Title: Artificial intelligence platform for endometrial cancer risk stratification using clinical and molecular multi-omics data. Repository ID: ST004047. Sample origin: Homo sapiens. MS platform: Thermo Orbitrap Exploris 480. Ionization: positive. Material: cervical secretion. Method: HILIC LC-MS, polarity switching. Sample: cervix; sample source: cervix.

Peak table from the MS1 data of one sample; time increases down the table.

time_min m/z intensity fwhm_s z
5.75 143.081 1.0e6 12 -
5.75 261.127 9.6e5 7 -
5.75 124.039 6.0e5 9 -
5.75 277.090 3.9e5 8 -
5.76 495.132 4.0e5 22 -
5.76 268.104 2.9e5 9 -
5.76 921.571 2.6e5 7 -
5.77 98.071 1.0e6 17 -
5.77 230.096 8.1e5 9 -
5.77 186.106 4.6e5 7 -
5.77 913.566 3.9e5 4 -
5.78 137.065 4.5e5 24 -
5.78 144.927 4.4e5 26 -
5.80 128.953 4.4e5 29 -
5.80 256.082 3.0e5 7 -
5.80 948.585 2.9e5 5 -
5.80 1005.620 2.6e5 6 -
5.80 830.517 2.5e5 8 -
5.81 161.092 7.1e5 18 -
5.81 1016.629 4.9e5 5 -
5.81 502.106 3.2e5 8 -
5.81 723.453 3.0e5 10 -
5.81 788.493 2.6e5 3 -
5.81 942.581 2.4e5 5 -
5.81 918.569 2.4e5 5 -
5.82 656.415 3.4e5 11 -
5.82 899.557 3.3e5 13 -
5.82 195.123 3.1e5 32 -
5.82 248.186 2.9e5 7 -
5.82 217.118 2.8e5 11 -
5.82 965.595 2.8e5 5 -
5.82 1078.666 2.8e5 15 -
5.82 994.615 2.7e5 9 -
5.82 1099.678 2.5e5 9 -
5.83 128.071 1.2e6 27 -
5.83 268.052 8.9e5 8 -
5.83 236.149 7.9e5 8 -
5.83 252.078 4.0e5 7 -
5.83 785.490 2.9e5 5 -
5.83 945.588 2.9e5 7 -
5.84 148.043 9.4e5 9 -
5.84 237.091 3.7e5 5 -
5.84 881.548 3.5e5 11 -
5.84 970.600 3.3e5 6 -
5.84 709.445 2.6e5 5 -
5.85 722.953 4.9e5 9 -
5.85 194.118 4.2e5 9 -
5.85 574.130 3.5e5 4 -
5.85 1047.646 2.8e5 7 -
5.85 715.448 2.6e5 6 -
5.86 76.076 2.3e6 7 -
5.86 178.100 4.9e5 19 -
5.86 237.196 3.8e5 48 -
5.86 988.611 3.1e5 5 -
5.87 182.092 1.1e6 7 -
5.87 176.092 5.3e5 7 -
5.87 277.119 3.9e5 3 -
5.87 1031.634 3.8e5 7 -
5.87 1071.661 3.8e5 13 -
5.87 716.450 3.5e5 5 -
5.87 362.151 2.9e5 50 -
5.87 978.607 2.7e5 7 -
5.89 267.089 2.5e6 5 1
5.89 201.117 2.2e6 7 -
5.89 228.080 1.4e6 7 -
5.89 170.048 1.3e6 23 -
5.89 169.134 1.2e6 58 -
5.89 85.076 1.0e6 53 -
5.89 188.176 6.0e5 58 -
5.89 288.254 5.4e5 24 -
5.89 114.055 3.6e5 15 -
5.89 967.598 3.4e5 7 -
5.89 444.293 2.8e5 5 -
5.89 147.022 2.4e5 9 -
5.90 255.106 2.5e6 22 -
5.90 112.087 2.3e6 30 -
5.90 214.130 1.7e6 7 -
5.90 187.108 1.2e6 7 -
5.90 204.098 1.0e6 8 -
5.90 74.096 4.9e5 55 -
5.90 1104.680 4.7e5 4 -
5.90 90.091 2.8e5 28 -
5.90 326.217 2.4e5 9 -
5.91 186.086 3.9e5 7 -
5.91 840.522 3.8e5 11 -
5.91 908.564 3.7e5 5 -
5.91 270.182 3.7e5 5 -
5.91 784.490 3.6e5 21 -
5.91 256.141 3.1e5 13 -
5.91 131.101 3.0e5 29 -
5.91 1033.639 2.9e5 19 -
5.91 1077.663 2.8e5 9 -
5.91 992.613 2.7e5 9 -
5.91 120.081 2.4e5 19 -
5.92 227.114 1.9e6 5 -
5.92 174.087 1.6e6 15 -
5.92 872.541 4.0e5 8 -
5.92 1014.627 3.7e5 5 -
5.92 202.120 2.8e5 6 -
5.92 616.177 2.5e5 17 -
5.93 177.102 1.5e6 20 -
5.93 257.125 1.2e6 5 -
5.93 336.170 1.0e6 26 -
5.93 185.094 6.6e5 7 -
5.93 700.442 4.6e5 6 -
5.93 110.071 4.5e5 6 -
5.93 338.167 4.4e5 20 -
5.93 916.568 4.1e5 3 -
5.93 869.538 4.0e5 8 -
5.93 832.519 3.8e5 14 -
5.93 843.521 3.8e5 8 -
5.93 82.065 3.2e5 27 -
5.93 75.055 3.1e5 19 -
5.93 1008.623 3.0e5 17 -
5.94 508.210 7.4e5 27 -
5.94 146.117 5.1e5 7 -
5.94 698.439 2.8e5 7 -
5.94 128.082 2.7e5 53 -
5.95 120.102 2.2e6 35 -
5.95 172.045 5.0e5 19 -
5.95 1052.649 3.0e5 9 -
5.95 353.196 3.0e5 17 -
5.96 255.608 8.4e5 14 -
5.96 186.112 4.8e5 7 -
5.96 184.156 4.7e5 19 -
5.96 177.604 2.5e5 3 -
6.00 261.097 2.7e5 14 -
6.01 278.081 3.6e5 4 -
6.01 790.491 3.1e5 5 -
6.02 452.699 4.8e5 14 -
6.02 316.785 2.9e5 7 -
6.03 176.128 1.1e6 11 -
6.04 370.754 4.8e5 13 -
6.04 436.725 4.3e5 15 -
6.04 396.790 2.8e5 7 -
6.05 94.930 3.1e6 19 -
6.05 288.075 5.5e5 6 -
6.05 260.099 4.7e5 14 -
6.05 243.134 4.2e5 5 -
6.05 363.986 3.6e5 5 -
6.06 314.787 8.0e5 16 -
6.06 322.187 3.2e5 3 -
6.06 162.899 3.1e5 10 -
6.06 326.031 2.5e5 3 -
6.07 192.123 1.5e6 9 -
6.07 132.066 5.8e5 6 -
6.07 270.065 4.6e5 5 -
6.07 246.109 3.6e5 4 -
6.09 771.480 3.3e5 5 -
6.09 454.698 2.4e5 7 -
6.10 96.928 5.8e5 14 -
6.10 145.108 3.3e5 19 -
6.10 84.911 3.2e5 8 -
6.11 218.175 4.3e5 5 -
6.12 743.463 6.1e5 6 -
6.12 136.940 5.2e5 13 -
6.13 132.073 2.2e6 3 -
6.14 97.076 3.9e5 64 -
6.14 354.780 3.6e5 12 -
6.15 178.873 2.9e6 20 -
6.15 133.074 1.8e6 8 -
6.15 134.081 6.2e5 7 -
6.15 509.205 5.2e5 7 -
6.16 114.066 1.6e6 11 -
6.16 74.060 4.8e5 7 -
6.20 152.022 9.1e5 7 -
6.23 132.071 1.5e6 7 -
6.23 247.140 6.9e5 6 -
6.25 160.901 2.3e6 26 -
6.25 118.061 1.0e6 5 -
6.29 162.103 1.3e6 6 -
6.29 164.116 1.2e6 6 -
6.30 162.105 1.4e6 5 -
6.31 200.068 1.3e6 5 -
6.32 102.091 2.4e6 9 -
6.32 85.028 1.4e6 6 -
6.33 236.079 1.3e6 4 -
6.34 355.011 1.4e6 7 -
6.34 203.139 1.3e6 5 -
6.42 288.203 1.5e6 6 -
6.44 117.066 2.3e6 7 -
6.46 541.118 1.2e6 5 -
6.59 229.155 2.4e6 7 -
6.59 819.451 2.3e6 5 -
6.60 170.092 1.8e6 8 -
6.61 236.080 1.6e6 5 -
6.61 299.057 1.5e6 5 -
6.66 110.071 1.8e6 4 -
6.66 241.155 1.2e6 3 -
6.72 192.024 3.1e6 5 -
6.72 296.009 2.1e6 5 -
6.74 626.883 2.4e6 16 -
6.74 274.187 1.2e6 7 -
6.75 144.927 2.7e6 19 -
6.75 515.007 1.8e6 12 -
6.76 750.896 1.8e6 11 -
6.76 692.855 1.7e6 15 -
6.82 267.045 1.5e6 10 -
6.83 644.932 2.2e6 14 -
6.83 160.133 1.5e6 7 -
